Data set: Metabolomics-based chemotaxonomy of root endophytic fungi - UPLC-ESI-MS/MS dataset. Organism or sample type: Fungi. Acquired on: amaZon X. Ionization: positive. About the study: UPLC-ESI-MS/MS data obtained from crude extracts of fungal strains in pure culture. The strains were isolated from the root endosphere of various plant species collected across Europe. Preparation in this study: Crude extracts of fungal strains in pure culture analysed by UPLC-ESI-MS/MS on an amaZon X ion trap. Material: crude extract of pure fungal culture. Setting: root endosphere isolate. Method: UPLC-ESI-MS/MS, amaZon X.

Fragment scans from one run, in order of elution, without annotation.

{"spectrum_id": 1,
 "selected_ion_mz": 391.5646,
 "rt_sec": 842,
 "productMz": [149.0246,279.0813,167.0268,260.9070,280.0256,260.0547,150.0505],
 "RelativeIntensity": [100,43,24,10,9,9,8]}

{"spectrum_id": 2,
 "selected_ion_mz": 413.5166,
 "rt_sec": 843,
 "productMz": [301.1033,302.1040,189.0049,170.9998,303.1075],
 "RelativeIntensity": [100,17,11,7,5]}

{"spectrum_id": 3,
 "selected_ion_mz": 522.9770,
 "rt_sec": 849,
 "productMz": [298.3441,270.3384,299.3578,271.3258,296.2856],
 "RelativeIntensity": [100,92,18,16,6]}

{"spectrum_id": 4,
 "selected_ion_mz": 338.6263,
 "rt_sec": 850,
 "productMz": [321.2823,303.3112,304.2855,322.2886,149.1733,135.1755,163.1709,191.1681,226.1997,177.2147,123.1402,254.2166,240.2554,198.1979,268.2442,212.1898,137.1795,139.1092,205.1784,111.1514,247.2361,153.1484],
 "RelativeIntensity": [100,95,24,22,15,12,11,9,7,7,7,6,6,6,5,5,5,5,5,4,4,4]}

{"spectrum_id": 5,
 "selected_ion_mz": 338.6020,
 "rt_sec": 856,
 "productMz": [321.2736,303.2965,322.2897,304.2834,149.1529,135.1512,163.1567,191.1485,219.1626,254.2652,123.1524,268.2972,177.1518,233.2682,240.2198,195.1407,282.2279,226.1682,205.2159,170.1843,139.1149,251.2291],
 "RelativeIntensity": [100,86,24,23,13,11,10,8,7,7,7,7,6,6,6,5,5,5,5,5,4,4]}

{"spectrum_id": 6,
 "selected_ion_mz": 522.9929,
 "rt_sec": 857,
 "productMz": [298.3212,270.3181,503.2628,504.4391,477.3865,479.3694,505.3971,476.3820,419.3141,283.1392,506.3105,296.2820,462.3285,481.8951,507.1871,475.3878,501.0131,481.1818,410.2530,240.0838,463.1751,521.3663],
 "RelativeIntensity": [100,77,25,23,19,19,19,16,16,16,14,13,13,12,11,11,10,10,10,10,9,9]}

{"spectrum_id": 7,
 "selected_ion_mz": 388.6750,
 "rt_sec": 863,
 "productMz": [163.0536,135.1120,344.2875,329.2840,370.3186,371.2469,147.0468,345.2300,264.0973,164.0548,226.2344,175.0621,330.2497,115.0503,265.1772,189.0494,147.9898,369.3164,145.0455,372.2991,161.1549,224.2399],
 "RelativeIntensity": [100,48,35,34,33,31,17,17,11,11,10,9,8,8,7,6,6,6,6,5,5,5]}

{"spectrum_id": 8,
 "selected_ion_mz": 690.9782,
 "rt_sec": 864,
 "productMz": [571.3676,572.3544,573.3699,508.4980,511.4377,512.5853,510.5439,468.4515,494.5029,593.5480,497.4130,594.7606,653.4233,671.5676,672.3749],
 "RelativeIntensity": [100,52,9,8,7,7,6,6,6,6,5,5,5,4,4]}

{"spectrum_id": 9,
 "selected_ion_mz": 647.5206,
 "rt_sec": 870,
 "productMz": [513.2823,419.1612,645.3160,420.1265,514.2439,441.2996,263.0191,592.3383,629.2802,442.2619,385.2498,391.2975,591.2969,263.2130,285.0591,527.2965,319.1156,644.3344,390.2094,528.4650,183.9906,335.1236],
 "RelativeIntensity": [100,69,56,25,22,19,18,12,10,10,10,10,8,8,7,7,6,6,6,6,4,4]}

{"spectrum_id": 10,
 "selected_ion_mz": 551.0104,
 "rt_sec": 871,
 "productMz": [298.3515,299.3543,377.2718,504.2957,505.2058],
 "RelativeIntensity": [100,18,9,8,6]}

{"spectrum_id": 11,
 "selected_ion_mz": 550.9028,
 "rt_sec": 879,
 "productMz": [535.3796,298.3530,505.2619,506.2081,283.2396],
 "RelativeIntensity": [100,21,11,4,4]}

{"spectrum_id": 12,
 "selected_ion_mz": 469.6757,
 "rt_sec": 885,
 "productMz": [270.1736,452.4567,421.3046,451.1521,283.1700,271.3102,380.1783,214.1490,453.3404,422.3364,441.3112,442.2701,398.1782,279.7094,384.7405,381.3347,259.1161,325.2513,277.2068,448.4011,364.7092,452.1835],
 "RelativeIntensity": [100,79,70,53,47,45,41,41,40,39,37,36,35,34,34,33,32,32,31,30,29,29]}

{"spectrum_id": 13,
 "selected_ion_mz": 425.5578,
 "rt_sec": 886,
 "productMz": [407.3353,366.2144,399.3897,408.3518,406.3550,407.1004,311.3655,379.2054,283.1578,380.3969,382.1154,406.0217,313.3383,407.9019,270.3345,321.8963,405.2253,300.3261,409.2411,185.9593,196.0309,189.2161],
 "RelativeIntensity": [100,66,60,59,59,47,47,46,38,38,37,35,30,30,28,27,26,25,25,25,25,24]}

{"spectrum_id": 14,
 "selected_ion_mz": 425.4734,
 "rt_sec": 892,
 "productMz": [407.0393,407.3709,244.1678,381.2424,409.2784,408.3978,365.1463,383.1468,330.6663,226.2034,317.2834,174.0447,216.0356,227.0844,408.6719,367.3504,408.0927,301.1349,344.1479,391.2101,230.1782,392.2656],
 "RelativeIntensity": [100,64,61,59,59,43,33,33,32,32,31,30,29,28,27,26,26,25,25,25,24,23]}

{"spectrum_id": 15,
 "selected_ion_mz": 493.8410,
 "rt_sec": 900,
 "productMz": [381.2492,382.2841,477.3120,379.2065,447.1996,475.3877,471.8041,406.3797,380.2430,476.4416,448.4070,416.2717,463.5219,491.4312,292.1790,431.2404,355.7114,473.3913,405.2725,268.1720,473.8976,433.4521],
 "RelativeIntensity": [100,56,45,41,39,28,26,21,19,18,16,15,15,14,14,13,13,12,12,12,11,11]}

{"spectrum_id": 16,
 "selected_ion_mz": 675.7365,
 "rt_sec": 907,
 "productMz": [389.1513,541.2927,644.5073,419.1009,645.3464,285.1602,657.4083,390.0985,673.7529,420.2218,542.2348,658.3902,233.2009,545.3298,229.1841,629.5529,543.2416,595.4559,614.4594,549.2225,355.1473,656.1946],
 "RelativeIntensity": [100,98,96,60,53,43,32,31,29,22,21,14,11,9,8,8,8,7,7,6,6,6]}

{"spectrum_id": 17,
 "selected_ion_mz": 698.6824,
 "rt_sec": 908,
 "productMz": [501.3251,519.3094,653.3228,385.2657,502.2983,654.3565,520.3073,386.2699,517.3391,515.3167,635.3600,533.3005,652.8516,533.0833,518.4343],
 "RelativeIntensity": [100,67,53,49,33,18,17,15,11,11,6,5,5,5,4]}

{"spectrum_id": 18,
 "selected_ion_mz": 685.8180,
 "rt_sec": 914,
 "productMz": [683.6484,683.2429,619.1160,680.6820,422.2173,646.0539,669.5533,377.3656,446.2719,554.3677,607.2715,389.3655,640.4280,274.2401,283.3033,450.3365,441.1470,503.0218,647.3692,625.2415,524.3976,490.9588],
 "RelativeIntensity": [100,72,62,61,55,50,47,42,40,33,33,31,30,30,29,29,27,27,26,23,23,23]}

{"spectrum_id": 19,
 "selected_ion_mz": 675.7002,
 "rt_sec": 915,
 "productMz": [644.4856,541.2872,419.1723,673.4886,542.3235,263.1099,670.4274,672.7187,670.1625,655.2661,420.1473,671.4839,654.3942,673.0496,656.2490,672.4016,657.4708,285.0880,669.3778],
 "RelativeIntensity": [100,70,49,44,25,20,13,9,8,8,8,7,6,6,6,5,4,4,4]}

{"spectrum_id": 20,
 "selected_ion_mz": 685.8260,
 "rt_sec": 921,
 "productMz": [552.6206,619.7408,677.3037,565.2957,620.1841,557.0215,665.8655,518.3050,565.0913,634.0215],
 "RelativeIntensity": [100,55,53,44,33,26,24,15,14,13]}

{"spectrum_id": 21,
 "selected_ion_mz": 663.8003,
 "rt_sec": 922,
 "productMz": [607.3081,551.2626,608.3129,552.2811,495.2422,609.2960,553.3375],
 "RelativeIntensity": [100,63,45,21,12,9,5]}

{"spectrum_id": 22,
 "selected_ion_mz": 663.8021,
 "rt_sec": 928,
 "productMz": [607.3368,551.2865,608.2812,552.3052,495.3262,609.3048,496.2121,553.3136],
 "RelativeIntensity": [100,58,39,22,13,7,5,5]}

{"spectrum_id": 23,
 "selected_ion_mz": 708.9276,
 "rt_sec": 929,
 "productMz": [663.4138,664.3676,607.3864,608.3672,663.6017,665.3666],
 "RelativeIntensity": [100,49,29,14,9,5]}

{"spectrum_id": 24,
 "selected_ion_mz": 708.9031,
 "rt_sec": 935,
 "productMz": [663.4302,664.3301,607.3506,608.3411,665.3488],
 "RelativeIntensity": [100,52,20,11,9]}

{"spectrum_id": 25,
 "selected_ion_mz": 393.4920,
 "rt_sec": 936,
 "productMz": [268.1502,269.1747,267.1935,309.2069,335.2717,199.0355,375.2543,134.1281,251.1780,211.0979,336.2520,195.1766,270.1127,322.1172,323.1804,377.1814,291.1315,350.1672,265.2031],
 "RelativeIntensity": [100,45,23,13,12,10,10,9,8,7,6,6,5,5,5,5,5,5,4]}

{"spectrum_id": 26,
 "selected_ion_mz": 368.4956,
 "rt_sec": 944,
 "productMz": [312.2751,313.3336,131.1726,267.2245,268.0870,161.1469,349.4290,244.0217,175.0728,257.2005,256.1414,186.1152],
 "RelativeIntensity": [100,32,15,7,7,7,5,5,5,5,5,4]}

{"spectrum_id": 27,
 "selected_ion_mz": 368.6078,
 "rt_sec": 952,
 "productMz": [312.2809,245.1178,324.2669,267.1687,322.1372,268.2745,257.2240,323.0573,345.1161,349.2582,173.0790,241.1469,200.9906,325.3029,169.0446,267.7410,170.0533,212.2048,351.2728,308.2702,249.9802,111.1464],
 "RelativeIntensity": [100,49,47,45,44,40,39,39,35,33,33,31,29,26,22,21,21,21,21,20,20,19]}

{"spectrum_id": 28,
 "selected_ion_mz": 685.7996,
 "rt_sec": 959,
 "productMz": [681.3648,680.9267,683.3876,680.4463,682.0435,640.2904,682.7353,682.3962,668.4389,665.3895,667.4753,679.4365,430.1699,641.3932,664.2439,621.3126,681.6445,563.8038,544.1744,545.3204],
 "RelativeIntensity": [100,88,64,29,22,20,15,9,8,7,7,6,6,6,5,5,5,4,4,4]}

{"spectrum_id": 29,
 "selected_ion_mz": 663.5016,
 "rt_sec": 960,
 "productMz": [607.3195,551.2701,608.3078,552.2798,495.2484,549.3058,658.9019,659.1487,659.4005,661.3918,496.2816],
 "RelativeIntensity": [100,63,38,22,15,7,7,6,5,5,5]}

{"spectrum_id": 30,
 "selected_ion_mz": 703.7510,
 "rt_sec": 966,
 "productMz": [569.2844,419.1441,685.4664,389.0734,420.1605,673.4365,686.3345,701.5580,670.5056,570.2350,563.4054,390.1295,614.4282,572.7719,687.5419,285.0285,366.1168,393.3968,401.1940,410.2093,361.2093,583.1779],
 "RelativeIntensity": [100,82,75,52,44,39,38,33,31,24,20,18,16,15,15,14,13,12,12,11,11,11]}

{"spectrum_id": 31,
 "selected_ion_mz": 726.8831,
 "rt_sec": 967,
 "productMz": [529.3525,413.2944,547.3228,530.3303,681.3000,682.3660,414.2676,548.3597,545.3607,682.1516,561.2719,724.3521,681.4715,543.1544,680.8837,531.4238,411.3192,387.2389,634.4717,478.2413],
 "RelativeIntensity": [100,65,62,51,50,27,21,17,15,14,8,8,8,6,6,6,5,4,4,4]}

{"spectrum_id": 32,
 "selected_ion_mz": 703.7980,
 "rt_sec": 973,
 "productMz": [701.4488,670.5072,686.5037,685.4378,699.1630,671.4824,419.2128,569.2676,563.4911,389.1040,667.4754,346.2220,575.4054,424.3004,683.4004,684.4458,420.1240,699.6608,701.6406,696.6531,672.3188,668.5604],
 "RelativeIntensity": [100,58,48,46,43,41,40,27,24,22,22,22,19,17,17,16,15,15,15,14,14,14]}

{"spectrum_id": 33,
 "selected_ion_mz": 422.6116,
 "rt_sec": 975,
 "productMz": [336.2611,337.2643,134.1047,195.1027,260.2627,296.2258,377.1893,350.3004,338.2577,148.1254,274.1975,322.2706,196.1062,351.2535,268.2860,308.2310,239.2104,294.2004,365.2622,194.0604],
 "RelativeIntensity": [100,39,38,20,17,16,14,13,12,10,10,9,8,6,5,5,5,4,4,4]}

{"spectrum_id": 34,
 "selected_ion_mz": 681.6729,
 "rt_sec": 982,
 "productMz": [561.2971,663.3245,543.3077,545.3262,562.2949,664.4598,544.3104,662.8040,411.2269,546.2396,393.3002,199.1062,251.1144,258.8902,561.9967,242.9644,614.5223,279.1086,546.4872,412.2670,676.9518,267.0479],
 "RelativeIntensity": [100,88,45,38,30,23,18,15,13,11,11,11,10,9,9,7,6,6,6,6,6,6]}

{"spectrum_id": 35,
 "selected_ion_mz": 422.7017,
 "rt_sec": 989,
 "productMz": [336.2546,134.1633,337.2385,296.2702,350.2296,322.2021,148.1063,351.2605,338.2408,195.1478],
 "RelativeIntensity": [100,42,38,10,9,8,8,6,6,4]}

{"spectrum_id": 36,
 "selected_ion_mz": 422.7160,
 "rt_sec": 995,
 "productMz": [336.2469,337.2220,134.1389,338.2758,148.1148,351.2767,322.2084,296.2333,350.2438],
 "RelativeIntensity": [100,42,23,12,12,10,6,6,6]}

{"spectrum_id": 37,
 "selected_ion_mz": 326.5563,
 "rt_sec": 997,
 "productMz": [186.2369],
 "RelativeIntensity": [100]}

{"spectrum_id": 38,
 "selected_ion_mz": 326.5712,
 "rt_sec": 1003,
 "productMz": [186.2288,187.1805],
 "RelativeIntensity": [100,8]}

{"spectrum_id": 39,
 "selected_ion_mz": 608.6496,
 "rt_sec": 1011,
 "productMz": [606.4533,409.2456,535.2742,339.1917,497.1782,606.6793,488.3341,485.5534,354.9670,605.5750,419.1467,549.2094,495.0871,441.6781,552.3037,268.8967,485.9634,551.2598,385.2718,263.0226,594.1162,563.1933],
 "RelativeIntensity": [100,50,50,39,33,31,28,28,28,26,26,25,25,24,22,21,20,20,20,19,19,19]}

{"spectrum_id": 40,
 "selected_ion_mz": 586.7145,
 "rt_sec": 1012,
 "productMz": [530.3440,474.3278,531.2974,475.3055,532.3063],
 "RelativeIntensity": [100,56,36,18,6]}

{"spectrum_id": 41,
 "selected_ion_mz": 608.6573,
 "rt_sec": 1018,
 "productMz": [355.0422,562.7855,371.0220,327.2968,547.4623,591.4637,551.2968,339.3538,595.3344,545.4143,409.2405,589.4825,577.5034,311.1440,357.0220,598.9601,576.3580,583.5740,284.8999,353.2949,578.4592,543.2921],
 "RelativeIntensity": [100,60,57,53,53,52,51,46,44,43,42,39,39,37,35,35,35,34,33,33,33,31]}

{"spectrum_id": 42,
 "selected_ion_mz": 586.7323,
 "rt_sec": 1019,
 "productMz": [530.3118,474.2743,531.2831,475.3038,532.3505],
 "RelativeIntensity": [100,53,32,22,6]}

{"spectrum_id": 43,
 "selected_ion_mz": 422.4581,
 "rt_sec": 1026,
 "productMz": [336.2678,195.0995,377.2075,337.1896,148.1465,350.2741,322.2572,376.7899,351.2705,378.2956,296.2038,134.0539,239.1101,196.2224,133.1214,364.3245,162.1170,405.2015],
 "RelativeIntensity": [100,57,49,29,19,17,16,15,12,9,8,7,7,6,6,6,5,4]}

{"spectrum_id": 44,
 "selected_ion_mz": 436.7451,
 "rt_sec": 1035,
 "productMz": [350.2909,336.2534,351.2574,337.2351,391.2375,134.1789,195.0774,364.2307,148.1168,365.2479,310.2185,339.2147,392.3775,390.7757,391.9655,419.3737,244.0846,378.3350],
 "RelativeIntensity": [100,73,36,26,21,19,19,15,13,8,7,6,5,5,4,4,4,4]}

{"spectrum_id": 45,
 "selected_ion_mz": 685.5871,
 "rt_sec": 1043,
 "productMz": [680.6428,666.6152,680.3981,683.3945,429.0292,680.9017,640.3421,681.1377,648.3676,681.3782,531.5840,429.9572,430.9383,667.4912,409.3390,667.6816,614.4204,617.6708,504.3268,438.2572,467.3765,677.8041],
 "RelativeIntensity": [100,83,64,51,39,32,31,24,16,16,15,13,12,11,11,11,11,10,9,9,9,8]}

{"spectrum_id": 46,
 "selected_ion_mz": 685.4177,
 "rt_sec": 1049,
 "productMz": [429.0426,666.6281,430.0222,683.4626,667.7071,355.0372,640.3330,431.0282,680.7446,680.3876,356.0057,508.4602,642.3634,458.6689,648.6346,525.3047,467.2468,612.3246,607.5541,677.9916,518.9594,662.8772],
 "RelativeIntensity": [100,72,48,33,31,26,24,23,20,18,13,11,10,10,10,9,9,8,8,8,7,7]}

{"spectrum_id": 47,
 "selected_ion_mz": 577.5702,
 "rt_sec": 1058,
 "productMz": [575.3883,531.2967,532.2419,266.2816,265.2946,247.2301,533.2751,537.0786,313.2266,535.0331,555.0993,541.3545,555.8915,514.2523,558.4458,277.1879,555.4981,554.5836,503.4751,319.2891,339.2742,309.0220],
 "RelativeIntensity": [100,71,42,40,36,33,27,25,22,22,22,19,18,17,17,15,14,14,13,13,12,11]}

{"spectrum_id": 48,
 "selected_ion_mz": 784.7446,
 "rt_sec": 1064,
 "productMz": [779.7368,766.4606,772.6955,766.7626,749.9908,767.3901,440.2270,742.9282,603.4994,664.3345,779.4860,763.4663,604.5865,761.0845,537.9281,602.4423,762.7507,471.0583,755.9318,764.8498,458.1158,697.5441],
 "RelativeIntensity": [100,98,96,86,82,80,78,73,71,70,70,68,67,65,63,59,56,54,52,52,51,50]}

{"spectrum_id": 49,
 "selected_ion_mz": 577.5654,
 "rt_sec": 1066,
 "productMz": [575.3174,265.2166,540.6108,557.4449,239.1079,266.2262,532.1619,247.1678,277.1636,559.1757,554.9973,352.3477,514.2645,562.2155,557.0239,575.9517,419.0854,237.2092,560.3740,536.4677,557.8387,533.8083],
 "RelativeIntensity": [100,47,18,17,17,17,16,15,13,13,12,12,11,11,11,11,11,10,10,10,10,9]}

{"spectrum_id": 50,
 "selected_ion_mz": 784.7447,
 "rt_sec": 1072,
 "productMz": [599.4644,782.9551,779.7428,765.4146,778.8026,737.1179,778.4171,724.2453,743.1074,504.3019,741.5530,577.5062,764.0544,766.0165,776.8658,767.3776,717.5585,346.2231,752.1478,762.6478,740.2089,763.6597],
 "RelativeIntensity": [100,80,75,74,60,60,59,58,56,56,55,53,53,51,51,50,47,45,42,41,40,40]}

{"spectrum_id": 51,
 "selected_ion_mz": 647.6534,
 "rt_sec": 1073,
 "productMz": [441.2548,591.3552,385.2216,442.2297,592.2842,329.1976,347.1216,235.1172,386.1784,291.0781,535.2546,330.1129],
 "RelativeIntensity": [100,51,43,23,17,16,12,8,8,7,6,5]}

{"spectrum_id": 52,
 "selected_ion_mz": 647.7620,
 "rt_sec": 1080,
 "productMz": [441.2684,591.3399,442.2950,385.1868,329.1671,592.3102,347.1349,385.3157,624.3490,443.1689,629.7181,534.1776,637.4003,235.0272,601.5597,236.1311,535.3079,632.6227,348.1182,636.7721,547.6266,291.0712],
 "RelativeIntensity": [100,53,44,37,16,15,15,11,10,9,9,8,8,7,7,7,7,7,7,6,6,6]}

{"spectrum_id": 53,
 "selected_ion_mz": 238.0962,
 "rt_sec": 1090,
 "productMz": [206.0313,235.8999,192.0249,216.9234,218.9279,118.0156],
 "RelativeIntensity": [100,12,9,8,5,4]}

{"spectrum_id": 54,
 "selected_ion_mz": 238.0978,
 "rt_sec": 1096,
 "productMz": [206.0435,217.9813,235.8906,218.9224,192.1020,220.9003,196.9792],
 "RelativeIntensity": [100,15,14,10,6,6,5]}

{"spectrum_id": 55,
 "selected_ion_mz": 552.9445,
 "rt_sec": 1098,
 "productMz": [361.8769,362.8517,491.4342,491.9965,492.3646,455.2839,490.9951,491.6727,493.8505,471.6677,523.1409,522.5643,523.6809,507.6768,489.8181,473.2147,474.9110,464.2052,524.0454,492.5833,523.4214,496.9703],
 "RelativeIntensity": [100,17,16,15,14,12,12,12,11,11,10,10,9,9,8,8,8,7,7,6,6,6]}

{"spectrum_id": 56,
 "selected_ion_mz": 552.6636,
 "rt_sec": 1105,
 "productMz": [361.8797,492.3001,455.2069,362.9337,523.3381,493.6858,359.8767,491.4210,491.8661,523.6313,473.9173,495.0660,522.9980,473.2314,472.9345,523.8414,494.1855,493.2287,490.4292,475.9156,494.5799,492.9378],
 "RelativeIntensity": [100,17,15,15,14,12,12,11,11,11,10,10,9,9,7,6,6,6,5,5,5,5]}

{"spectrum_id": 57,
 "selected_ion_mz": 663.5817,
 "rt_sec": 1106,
 "productMz": [607.2977,551.2860,608.2771,552.2322,495.1994,647.3741,617.5174,564.6464,618.5292,604.5554,648.2137,616.6797,609.3376,550.7631,622.1708,640.4296,569.9705,496.1980,633.2095,615.6401,616.0418,628.1871],
 "RelativeIntensity": [100,91,37,36,18,13,12,8,7,7,7,6,6,6,5,5,5,5,5,4,4,4]}

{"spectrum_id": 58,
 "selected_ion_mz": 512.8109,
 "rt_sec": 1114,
 "productMz": [492.3148,484.7610,455.1917,486.0440,491.8419,488.8112,471.6632,435.2407,492.8975,485.6702,437.1578,490.8231,473.6691,504.9995,500.7422,494.6761,494.8987,505.7169,491.5403,470.9843,506.1217,493.2536],
 "RelativeIntensity": [100,96,95,95,83,76,75,69,69,68,66,62,58,56,56,53,52,52,50,50,48,47]}

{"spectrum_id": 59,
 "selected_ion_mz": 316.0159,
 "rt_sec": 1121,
 "productMz": [216.9388,286.9761,282.9396,270.0128,300.9761,288.0234,227.9232,271.0802,287.8000,216.0837,282.2890,288.9236,272.7670,268.9990,214.9614,252.0179,297.2433,296.9220,250.1176,291.9106,142.0069,296.3300],
 "RelativeIntensity": [100,53,46,34,28,20,16,14,13,12,12,11,11,10,10,9,8,7,6,6,6,5]}

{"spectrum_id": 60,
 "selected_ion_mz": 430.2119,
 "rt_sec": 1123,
 "productMz": [310.1072,384.1637,331.9999,402.3813,311.1260,404.1344,385.2485,402.7866,403.4296,402.1526,413.0797,406.2608,366.1333,426.9029,401.8807,408.3897,385.8842,370.2194,403.7150,404.4206,382.8991,340.2211],
 "RelativeIntensity": [100,24,23,20,18,16,16,13,13,11,10,9,9,9,9,8,8,7,7,7,7,6]}

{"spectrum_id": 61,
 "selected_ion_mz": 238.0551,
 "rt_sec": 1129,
 "productMz": [206.0354,235.8645,217.8731,191.9979,207.0950,218.9632,118.0596,192.9139,236.1968,190.9900,216.0267,164.9221],
 "RelativeIntensity": [100,10,10,10,9,8,8,8,7,7,5,4]}

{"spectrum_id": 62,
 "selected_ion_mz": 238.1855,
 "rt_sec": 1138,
 "productMz": [206.0464,235.9472,118.0655,213.8534,218.0444,194.9934,208.9633,197.8656],
 "RelativeIntensity": [100,12,10,6,5,5,5,5]}

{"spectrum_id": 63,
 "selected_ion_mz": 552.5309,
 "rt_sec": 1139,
 "productMz": [361.8663,523.4132,491.9121,492.8073,494.1718,491.3875,494.7101,465.2490,493.3388,477.7239,490.0948,464.1543,498.1044,507.7549,523.7684,476.0083,550.8694,497.5346,500.7397,492.3090,362.7868,528.9249],
 "RelativeIntensity": [100,26,23,21,18,16,15,14,14,13,13,12,12,12,12,11,11,10,10,10,10,9]}
